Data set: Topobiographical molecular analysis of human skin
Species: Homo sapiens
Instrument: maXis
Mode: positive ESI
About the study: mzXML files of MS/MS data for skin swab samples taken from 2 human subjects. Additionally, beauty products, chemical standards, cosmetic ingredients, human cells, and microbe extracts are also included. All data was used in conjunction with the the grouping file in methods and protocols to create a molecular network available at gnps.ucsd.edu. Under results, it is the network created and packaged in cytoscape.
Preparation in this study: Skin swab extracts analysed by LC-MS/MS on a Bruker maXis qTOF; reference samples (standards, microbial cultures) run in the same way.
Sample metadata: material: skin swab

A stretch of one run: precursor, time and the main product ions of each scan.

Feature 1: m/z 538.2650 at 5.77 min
105.0311 12
145.0531 11
159.1187 8
177.0906 100
178.0935 33
199.0964 45
200.0967 15
201.1093 9
211.1696 9
240.8665 9
298.1130 8
308.1185 10
327.1463 17
331.1485 9
345.1494 12
377.1951 9
399.1991 19
441.2236 10
505.3455 8
507.4992 13
523.3639 10
538.2579 14

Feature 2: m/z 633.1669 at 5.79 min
105.0323 2
163.0746 3
307.0931 100
308.0963 18
309.0987 2
328.0801 1
349.0586 44
350.0620 10
351.0641 2
367.0680 3
488.1086 1

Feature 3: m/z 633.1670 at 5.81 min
105.0323 4
147.0819 3
153.0321 2
163.0733 3
177.1130 2
215.0179 2
229.0945 2
288.6871 2
290.1855 2
307.0922 100
307.1859 4
308.0943 30
309.0985 3
327.0690 5
337.1004 5
348.9613 2
349.0583 53
350.0598 18
367.0665 5
376.1791 2
445.2864 3
631.4000 3

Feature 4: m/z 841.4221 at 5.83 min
111.0424 5
129.0547 3
201.1104 5
202.1134 2
255.0882 2
273.1696 3
274.1717 3
369.1514 5
401.2242 3
402.2137 4
423.1890 2
441.2094 5
442.2115 3
495.2577 3
569.2578 3
625.3121 2
631.3771 2
641.3127 5
642.3214 4
695.3596 4
837.4690 2
841.4180 100

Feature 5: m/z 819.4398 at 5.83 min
101.0582 13
111.0431 34
129.0530 24
201.1099 100
255.1557 18
273.1673 35
293.1837 12
401.2162 90
402.2183 15
473.2704 36
477.2914 12
489.3087 13
529.2716 23
530.2838 11
601.3224 74
602.3258 23
603.3227 15
729.3622 14
730.3663 14
801.4275 80
802.4311 58
819.4288 12

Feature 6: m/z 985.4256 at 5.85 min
91.0531 15
125.1034 11
129.0652 14
131.0841 26
133.1029 10
195.1284 11
224.1176 10
229.1909 10
249.1304 10
303.2068 20
321.2242 11
505.2607 12
522.3276 10
565.2739 15
567.2846 11
629.8844 10
641.3375 10
669.4002 12
671.4396 12
686.3175 19
983.5181 11
985.4240 100

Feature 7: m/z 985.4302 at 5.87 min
93.0693 9
137.1014 9
165.0948 10
193.0952 14
198.1504 9
211.1465 11
225.1585 9
363.2320 13
423.2484 10
512.0280 9
602.5200 13
644.7352 11
685.3100 12
805.3645 12
856.5284 9
925.4162 12
935.3594 13
980.4839 9
981.4794 11
982.4752 14
983.4178 9
985.4210 100

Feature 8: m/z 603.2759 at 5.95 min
105.0328 11
177.0907 5
183.1378 5
211.0916 5
245.0625 5
261.1086 21
262.1088 7
293.1359 5
293.1842 11
295.1955 5
301.1069 5
302.8170 5
315.1671 7
361.1963 5
365.1342 26
366.1401 9
366.6654 5
587.2980 10
600.3705 5
601.3565 6
601.4421 5
603.2784 100

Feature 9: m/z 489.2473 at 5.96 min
133.1014 3
181.0853 3
225.1754 3
264.1600 3
276.0760 3
281.0999 3
301.2415 3
311.2193 3
332.3001 3
345.2350 3
395.1964 3
416.3198 3
439.2798 3
445.1076 3
471.3438 4
473.2720 15
474.2799 3
486.2922 3
487.2284 3
487.3114 4
487.3361 9
489.2450 100

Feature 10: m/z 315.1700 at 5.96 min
105.0316 32
106.0346 6
116.0601 5
118.0714 6
145.0994 5
149.0589 100
150.0603 8
151.0676 6
157.1013 5
159.0083 7
175.0138 13
177.0889 14
178.1278 6
184.1023 5
187.1087 6
198.0554 6
271.1562 5
279.2289 9
313.1330 6
313.1626 15
313.2169 14
315.1678 88

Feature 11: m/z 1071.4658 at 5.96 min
103.0536 12
147.1205 9
167.0811 9
168.0921 10
181.0968 11
197.1303 12
247.1471 14
265.1443 13
309.1849 9
329.2246 24
591.2950 11
651.3148 12
711.3350 22
771.3578 11
891.3868 16
892.4216 9
951.4151 18
1011.4567 10
1066.5027 9
1067.4880 10
1068.5072 12
1071.4576 100

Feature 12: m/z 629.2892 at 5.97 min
121.0671 10
125.0958 8
127.1082 7
149.0584 6
208.1097 6
254.1333 8
274.1765 7
315.1629 8
318.7064 6
337.1015 100
337.1925 6
338.1045 29
347.0105 6
357.1624 6
365.1317 9
366.1289 7
438.2612 6
439.4923 7
618.8997 10
619.9048 6
627.2973 6
627.4141 14

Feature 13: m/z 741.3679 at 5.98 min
151.1116 8
183.1043 9
201.1082 17
274.1848 9
301.1691 13
317.1502 8
351.1075 10
358.0031 9
372.7090 10
441.2071 12
449.2489 10
462.7278 10
471.2300 9
564.1400 11
695.3662 12
709.4084 10
725.4584 10
727.4335 11
737.3926 10
738.3995 9
739.5081 13
741.3632 100

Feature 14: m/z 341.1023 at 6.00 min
98.9775 8
105.0323 75
106.0377 6
109.1018 7
126.9827 6
141.1040 7
149.0586 18
163.0742 100
163.1134 7
164.0772 6
177.0866 7
179.1083 6
193.0787 7
215.1054 6
235.1281 6
245.0625 6
263.2444 7
279.1500 8
321.2670 6
337.1304 6
339.1027 5
339.2766 7

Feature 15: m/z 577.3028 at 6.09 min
105.0326 29
106.0355 3
110.9453 1
111.0434 6
123.0441 3
124.0508 2
129.0545 1
165.0887 2
177.0900 68
178.0932 11
183.1036 1
201.1099 2
237.1477 1
255.1586 2
365.1317 1
377.1934 9
378.1947 1
383.1905 1
402.2234 1
455.2680 1
456.2630 1
577.2995 100

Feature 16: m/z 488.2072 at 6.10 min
105.0321 8
123.0444 3
163.0741 2
166.9964 2
177.0904 11
185.0116 4
226.0843 5
229.0958 2
257.0673 7
275.0797 11
281.1026 3
317.1321 100
318.1341 8
319.1264 2
338.0431 2
347.1347 3
361.0906 2
379.1020 4
385.1150 6
439.1618 2
457.1725 18
458.1771 4

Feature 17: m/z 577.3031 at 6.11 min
101.0573 4
105.0321 20
106.0361 6
109.1025 2
111.0436 7
112.0453 3
121.0627 2
123.0436 9
137.0991 3
163.0752 5
177.0897 80
178.0929 14
179.0946 2
201.1102 4
221.0861 3
255.1536 4
280.2373 3
365.1326 4
367.1299 2
377.1927 9
411.1114 4
577.2999 100

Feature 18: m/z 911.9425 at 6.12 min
177.0896 5
201.1112 13
273.1684 16
317.1318 100
318.1347 7
319.1300 5
401.2171 20
402.2219 8
457.1756 12
458.1802 4
465.2248 4
465.7263 6
473.2730 10
601.3216 8
602.3257 7
614.2835 60
614.7852 37
615.2896 16
673.3720 4
802.4376 4
908.5214 29
909.5241 17

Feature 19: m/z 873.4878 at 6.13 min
101.0577 5
111.0428 19
112.0461 3
119.0845 3
121.0638 3
129.0544 10
165.0875 2
183.1009 6
201.1105 25
202.1156 5
221.0812 2
255.1550 9
256.1606 3
273.1678 14
383.1908 2
401.2150 4
473.2694 8
474.2743 2
529.3527 2
601.3211 3
801.4286 3
873.4824 100

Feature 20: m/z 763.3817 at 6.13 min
111.0432 3
141.0898 2
146.9810 10
221.0514 7
257.0701 8
273.1611 2
275.0779 7
321.1431 7
329.1326 2
365.1329 14
366.1404 3
385.1192 3
421.2315 100
422.2336 25
423.2368 5
437.0873 2
442.1845 2
457.1718 6
458.1779 4
465.2228 39
465.7257 14
466.2232 6

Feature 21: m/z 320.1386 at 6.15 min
101.0572 10
105.0352 6
107.0926 6
111.0457 6
123.0085 6
141.0210 6
177.0805 6
179.1109 6
185.0083 15
203.0216 8
207.1728 5
213.0772 5
221.0297 9
239.0589 5
252.0835 5
257.0693 7
263.2386 8
275.0785 20
277.0802 5
279.0664 6
318.1315 6
320.1357 100

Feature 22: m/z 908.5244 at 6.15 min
101.0592 36
111.0433 23
129.0540 32
183.1007 24
191.1084 16
201.1099 49
273.1656 55
401.2145 20
469.2810 17
473.2805 23
474.2750 22
491.3003 18
495.2541 17
601.3157 35
623.3148 23
641.3116 26
674.3867 17
841.4188 16
873.4826 59
874.4905 21
892.5045 26
908.5202 100

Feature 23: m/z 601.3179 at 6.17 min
101.0602 6
103.0597 3
111.0433 13
129.0529 4
130.0569 3
190.0902 3
201.1109 31
202.1105 7
244.1079 3
251.1595 3
255.1594 3
256.1147 3
261.1104 12
262.1075 4
305.1602 3
365.1330 42
385.2133 3
401.2179 5
402.2148 4
454.6756 3
567.3932 3
601.3220 100

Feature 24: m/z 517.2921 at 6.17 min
111.0448 9
111.0814 6
123.0791 5
139.1201 6
145.1041 5
173.0827 5
228.1228 8
245.1343 13
246.1529 5
274.1724 5
301.1069 5
307.2530 5
313.1516 7
321.9372 5
324.1490 5
362.1301 5
371.0947 5
499.3114 7
500.3664 5
501.3121 5
515.1503 5
517.2894 100

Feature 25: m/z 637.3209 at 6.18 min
137.0990 2
172.1162 2
177.1023 2
184.0733 3
266.0502 2
316.0533 2
319.1890 2
323.2332 2
337.1030 9
337.2025 4
338.1086 3
343.1508 2
355.2072 3
365.1312 5
366.1407 2
387.4718 2
617.3369 3
617.4352 3
633.3541 2
634.3455 2
635.4406 2
637.3166 100

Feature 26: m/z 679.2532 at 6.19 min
127.0768 3
135.1182 3
161.0833 3
164.0771 3
165.0334 3
213.1299 3
257.1179 3
319.1994 3
335.2175 4
337.1033 32
337.2053 7
338.1058 8
338.2006 3
365.1350 100
366.1371 33
367.1406 6
367.2415 9
370.2081 3
384.0785 3
387.1717 4
399.2297 3
553.3215 3

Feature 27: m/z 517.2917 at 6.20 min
95.0867 2
129.0625 2
135.0766 2
145.1209 2
155.1066 2
171.0953 2
183.1013 2
199.1227 2
215.0324 2
273.1647 3
277.2200 2
312.2639 2
313.1601 3
336.1964 2
339.7234 2
343.1674 2
479.3071 2
481.3483 2
483.3338 3
515.3036 2
515.3707 5
517.2881 100

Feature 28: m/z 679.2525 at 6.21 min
107.0905 1
157.1062 2
192.1157 2
227.1306 1
234.1413 2
243.1552 1
273.1108 1
319.1991 1
335.1225 2
337.1027 22
337.1971 2
338.1062 6
339.1097 2
351.2079 2
365.1358 100
366.1369 25
367.1376 6
367.2458 3
368.2337 2
460.2631 1
554.3510 1
677.3629 2

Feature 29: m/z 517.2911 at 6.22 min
101.0571 2
102.0610 3
107.0851 2
111.0426 9
145.0611 2
145.0994 2
177.0889 3
227.1253 9
245.1388 7
273.1661 3
284.1247 3
311.2527 3
317.1324 2
365.1633 2
375.7127 3
395.3268 3
431.0804 3
481.3470 6
482.3659 4
499.3584 3
515.3699 11
517.2891 100

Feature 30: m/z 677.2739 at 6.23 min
105.0316 3
129.0522 4
163.0723 8
177.0860 4
225.1635 3
243.1597 3
273.1656 3
274.1699 2
337.1023 30
337.2056 4
338.1054 4
353.2454 3
364.1420 3
365.1343 100
366.1384 36
367.1375 6
367.2455 6
371.1958 4
401.2154 3
473.2677 4
661.3762 4
677.2808 4

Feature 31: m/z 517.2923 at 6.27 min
101.0593 10
110.9787 6
111.0461 7
129.0513 10
154.9382 7
177.0917 14
177.1129 6
195.0367 6
201.1844 6
251.2130 8
253.0750 6
273.1739 6
287.2328 7
311.2511 16
312.2722 7
329.2472 6
370.7270 6
481.3565 8
483.3281 9
515.3211 7
515.3683 11
517.2876 100

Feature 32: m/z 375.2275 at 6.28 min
91.0530 4
95.0844 4
105.0326 13
123.0460 3
124.1666 3
130.0728 3
149.0583 3
163.0732 9
165.1638 4
169.1013 3
177.0896 29
181.1601 5
183.1015 6
235.0665 17
245.1266 5
255.1592 10
263.1365 3
263.2369 8
355.2866 5
372.2023 4
373.2770 4
375.2254 100

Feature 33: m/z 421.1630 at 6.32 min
93.0693 8
105.0715 8
109.1038 7
112.0831 8
141.1133 10
143.0670 7
160.1234 8
179.1401 7
228.1985 7
251.0650 7
251.2383 7
256.9872 7
263.1978 7
341.2651 100
342.2646 14
343.2704 7
351.1781 7
361.8388 8
401.2106 13
419.1775 10
419.2814 18
421.1595 77

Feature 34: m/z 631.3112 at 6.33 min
111.0478 5
119.0482 4
135.0766 4
165.1280 4
179.0603 4
188.1026 4
191.1054 7
192.1074 7
199.1255 4
215.0412 4
281.2332 5
303.1838 4
320.6791 5
337.1023 31
365.1555 4
391.2184 4
427.2597 4
467.3492 5
517.3185 4
611.4246 6
617.4276 6
631.3079 100

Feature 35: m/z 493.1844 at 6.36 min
105.0338 7
125.1300 4
149.0584 13
150.0593 8
152.0588 4
155.0992 4
183.1404 4
217.2011 4
249.1471 4
251.0839 4
257.0223 4
271.0219 4
337.1631 4
339.2545 4
383.1596 4
457.3608 6
469.3844 4
475.3387 7
475.3777 5
490.2448 4
491.3339 6
493.1827 100

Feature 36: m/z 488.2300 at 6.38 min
105.0310 12
133.0846 22
149.0612 20
149.0996 14
150.0649 13
177.0888 17
178.0950 12
199.1479 14
210.1163 13
262.1184 15
309.1777 14
383.1497 20
401.1689 13
407.2704 13
420.1903 16
424.1723 15
442.1882 16
453.3216 22
485.3206 16
485.3476 17
486.3393 14
488.2328 100

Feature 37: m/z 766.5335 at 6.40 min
105.0675 12
111.0424 6
119.0870 7
132.0895 7
199.1034 7
201.1153 11
223.1512 6
247.1982 7
273.1639 7
309.1917 6
331.1846 7
353.2302 6
379.1608 8
474.1041 7
487.2369 7
591.4059 7
601.3115 9
643.4333 7
731.4301 7
749.4977 18
763.3271 9
766.5294 100

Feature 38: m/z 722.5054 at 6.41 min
97.0643 7
111.0429 10
149.0600 12
177.0881 21
178.0951 9
184.0755 21
201.1114 11
247.1971 8
309.2008 8
365.1364 49
366.1403 22
367.2409 11
375.2244 11
379.1477 100
380.1514 45
577.2961 10
602.8129 8
705.4733 22
706.4822 8
719.3834 9
720.4418 10
722.5040 99

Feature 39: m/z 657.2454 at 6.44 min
105.0323 26
111.0395 6
121.1020 9
123.0427 12
157.1012 6
173.1297 6
177.0889 33
179.1428 8
193.1035 6
249.0843 7
363.1485 7
365.1330 10
381.1076 7
471.3419 6
472.8885 6
542.2148 6
619.3701 7
639.4631 12
640.4755 6
641.4828 11
655.3763 6
657.2422 100

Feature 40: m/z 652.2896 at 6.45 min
105.0323 19
109.0976 14
111.0415 7
125.0900 7
141.1629 7
146.0997 7
177.0911 37
184.1068 7
195.0311 7
248.1533 7
323.7411 7
337.1024 100
338.1068 37
339.1059 7
357.7058 9
361.2113 7
365.1307 10
377.1988 17
467.7533 9
474.3351 7
579.4187 7
649.4355 15

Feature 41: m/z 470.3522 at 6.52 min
113.1331 9
133.0822 8
199.1284 8
289.1567 6
315.2818 6
362.2182 8
370.7393 16
373.2097 8
373.7151 10
377.2054 6
451.3597 9
453.3277 6
461.8373 100
462.3359 21
462.8380 23
464.3145 38
464.8142 13
467.1200 6
468.2986 16
468.3808 12
468.7995 10
470.3485 44

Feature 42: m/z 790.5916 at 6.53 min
130.0411 4
159.1287 5
177.1139 8
184.0698 4
191.0810 5
213.1474 4
228.0815 4
233.0626 4
283.1736 4
325.2059 4
447.8970 5
462.1033 5
462.7703 4
479.3131 4
585.5895 5
659.3764 4
773.5605 10
774.5768 10
775.5686 8
777.4431 7
788.5742 5
790.5845 100

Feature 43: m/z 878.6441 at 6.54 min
133.0831 5
177.1103 4
245.1309 5
265.1625 5
283.1134 6
299.0130 4
301.2035 5
335.2275 4
407.2344 4
451.3539 4
473.3512 5
565.2629 5
569.3224 5
601.3152 5
657.4022 5
661.9775 5
682.3058 6
725.3938 5
825.3163 4
861.6058 8
862.6240 7
878.6396 100

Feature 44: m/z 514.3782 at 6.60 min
117.0870 4
133.0842 7
177.1061 7
201.1089 4
315.2835 4
375.1896 4
386.7916 4
406.2459 5
414.7607 9
415.2592 4
417.2311 6
417.7426 5
419.2254 3
495.3942 6
505.8628 43
506.3652 26
506.8637 10
507.3708 4
508.3401 14
508.8450 10
512.4141 5
514.3745 100

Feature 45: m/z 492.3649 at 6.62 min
133.0844 10
177.1109 7
227.2357 4
232.1288 3
271.2643 3
323.2264 4
377.2221 3
384.2344 10
384.7415 3
392.7456 11
393.2475 4
395.2258 8
481.2581 4
483.8488 58
484.3499 43
484.8522 11
485.3519 6
486.3264 35
486.8271 13
487.3359 4
489.3659 11
492.3633 100

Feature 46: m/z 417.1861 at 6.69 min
101.0601 2
105.0327 8
111.0430 3
123.0428 3
177.0908 9
178.0918 2
201.1118 3
239.0566 2
241.0718 2
257.0700 9
258.0719 3
273.1691 2
275.0794 12
276.0791 2
318.1935 2
329.1233 2
347.1397 2
348.1827 2
361.0969 2
379.1018 2
385.1165 5
417.1847 100

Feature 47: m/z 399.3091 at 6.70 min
101.0585 8
105.0337 16
106.0361 3
111.0410 11
112.0453 3
123.0440 3
128.0831 5
129.0540 2
137.0968 3
177.0901 41
178.0947 9
183.0993 4
201.1120 35
202.1154 5
228.1343 28
229.1340 3
255.1559 4
273.1684 12
274.1700 5
328.1853 3
377.1937 4
399.3065 100

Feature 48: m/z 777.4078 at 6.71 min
101.0633 3
105.0323 19
111.0439 9
123.0427 5
146.0999 4
147.0458 3
177.0898 27
178.0934 7
183.0996 6
201.1067 3
221.0813 4
239.0941 4
273.1702 3
322.2050 3
377.1926 23
378.2008 8
577.2813 3
585.3151 4
707.4985 4
773.5668 5
774.5721 5
777.4051 100

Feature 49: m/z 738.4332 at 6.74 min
101.0437 3
103.0184 8
133.0836 5
145.0697 3
147.0466 16
191.0718 3
221.0825 12
235.0999 12
239.0947 8
240.0955 3
243.1492 3
323.1467 4
367.1802 3
381.2617 13
382.2656 5
499.2600 4
541.3036 33
542.3030 12
543.3022 6
703.3926 4
721.4008 4
738.4287 100

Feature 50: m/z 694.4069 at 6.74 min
103.0201 15
117.0727 3
119.0139 4
133.0114 3
145.0667 5
147.0470 18
191.0723 6
221.0828 9
235.1001 6
239.0926 10
240.0975 5
279.1244 7
337.1019 4
339.2255 3
355.2822 6
367.1789 3
381.2583 13
456.2311 3
497.2768 45
498.2805 14
677.3845 4
694.4044 100

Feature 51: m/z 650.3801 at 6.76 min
101.0415 3
103.0201 9
133.0850 4
145.0664 5
147.0462 33
161.0989 6
191.0725 20
221.0845 12
235.0980 12
239.0939 7
241.0920 4
279.1219 6
337.1011 15
338.1033 6
411.2027 11
412.2071 5
453.2508 69
454.2524 22
455.2521 5
615.3382 6
633.3532 4
650.3774 100

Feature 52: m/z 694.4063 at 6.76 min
103.0204 9
117.0708 9
145.0686 7
147.0461 26
161.0982 5
191.0729 12
221.0812 7
235.0967 13
239.0886 15
240.0944 7
323.1520 8
337.1040 23
338.1078 6
355.2840 6
381.2577 17
473.2748 5
497.2779 49
498.2781 14
515.2927 4
659.3614 4
660.3682 5
694.4036 100

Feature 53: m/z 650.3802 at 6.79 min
133.0533 10
147.0481 31
148.0407 17
149.0414 11
161.0985 13
163.0804 11
177.0919 11
184.0697 18
189.0911 17
191.0713 20
221.0890 17
222.0923 15
224.1146 10
235.0959 33
241.0950 10
353.1611 13
395.3427 10
411.2130 17
453.2495 54
454.2518 26
455.2515 21
650.3790 100

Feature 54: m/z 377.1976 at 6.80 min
105.0325 13
106.0351 2
107.0711 1
111.0413 2
123.0433 3
129.0517 2
133.0846 10
151.0963 1
152.0957 1
177.0897 41
178.0933 5
183.0993 4
183.2125 1
184.1010 1
195.1220 18
196.1223 2
197.1307 1
201.1103 4
255.1603 2
271.2592 1
341.2682 1
377.1943 100

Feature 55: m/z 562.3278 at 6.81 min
103.0203 12
105.0338 4
145.0658 8
147.0461 36
161.0974 7
177.0897 6
189.0937 7
191.0729 9
221.0826 5
233.1192 7
235.0976 21
239.0972 6
277.1460 6
279.1241 4
321.1704 4
323.1468 5
365.1981 100
366.1999 23
367.2008 7
527.2881 6
528.2890 5
562.3246 16

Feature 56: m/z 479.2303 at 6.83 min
113.1316 2
133.0858 8
177.1091 7
183.2087 6
189.0944 2
191.0917 2
221.1332 2
239.1523 2
265.1584 2
271.2647 2
277.1453 5
277.1802 2
278.1461 3
279.1495 3
283.1732 46
284.1777 3
315.2863 4
465.3764 47
466.3766 5
476.3173 2
477.3054 2
479.2272 100

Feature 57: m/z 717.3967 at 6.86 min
93.0367 3
121.1020 5
124.0869 4
129.0534 6
146.0901 4
201.1125 7
223.0917 6
241.1039 5
295.1441 4
305.0737 5
309.1881 4
355.2845 5
365.1349 5
423.1983 6
424.2100 5
474.2615 4
495.2551 10
496.2588 6
513.2643 16
514.2654 9
699.4559 4
717.3928 100

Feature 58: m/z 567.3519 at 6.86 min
133.0850 7
175.0893 2
177.1115 9
178.1118 1
183.2099 2
221.1365 4
265.1641 3
271.2601 4
283.1727 1
309.1859 2
315.2892 4
327.1983 4
353.2123 2
359.3151 2
371.2253 27
372.2308 3
447.3730 1
465.3790 2
509.4024 2
553.4283 100
554.4350 9
567.3484 14

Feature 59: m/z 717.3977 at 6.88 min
101.0572 7
111.0439 8
133.0830 5
167.1062 5
171.1005 5
201.1097 18
223.0888 5
227.1276 5
243.1799 5
245.1308 5
283.2586 5
308.1158 5
352.7259 5
356.2745 7
395.2751 5
481.2169 5
495.2485 15
496.2593 6
513.2661 12
514.2747 8
678.3991 8
717.3918 100

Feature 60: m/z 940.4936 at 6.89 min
105.0317 46
111.0440 22
123.0421 19
129.0515 30
177.0905 76
183.0998 11
201.1125 47
202.1139 12
255.1587 10
274.1731 10
377.1913 19
401.2105 18
545.2285 16
569.2577 29
577.2997 19
599.2881 14
623.2847 15
729.3621 13
745.3531 17
777.4030 18
823.4051 11
940.4854 100

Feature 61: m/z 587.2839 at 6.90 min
105.0304 7
123.0372 4
131.0678 4
157.1037 4
163.0727 4
177.0912 18
179.0976 4
187.0869 4
221.1126 6
222.0892 4
241.1720 4
260.0368 4
263.1293 6
282.2528 5
296.1834 5
338.1020 5
377.1841 4
378.2047 5
406.7570 5
502.2408 4
585.2700 5
587.2823 100

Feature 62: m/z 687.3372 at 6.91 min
133.0858 2
141.1095 3
143.1055 3
177.0915 5
219.1226 2
221.1422 2
231.1514 2
255.2334 2
256.2334 2
274.1797 2
282.2110 2
337.1042 2
367.0462 2
397.2346 2
415.2264 2
503.3101 2
545.2393 4
651.4496 3
684.4728 2
685.4178 3
685.5052 3
687.3345 100

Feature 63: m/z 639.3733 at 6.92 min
105.0329 10
129.0680 10
131.0747 12
133.0850 16
159.1187 9
163.1083 11
165.0617 10
175.1131 11
175.1420 12
177.1115 13
187.1468 10
199.1707 16
213.1010 10
223.1631 10
301.2070 10
325.1980 16
337.1079 10
365.1317 13
373.2695 10
441.2205 10
459.2845 23
639.3698 100
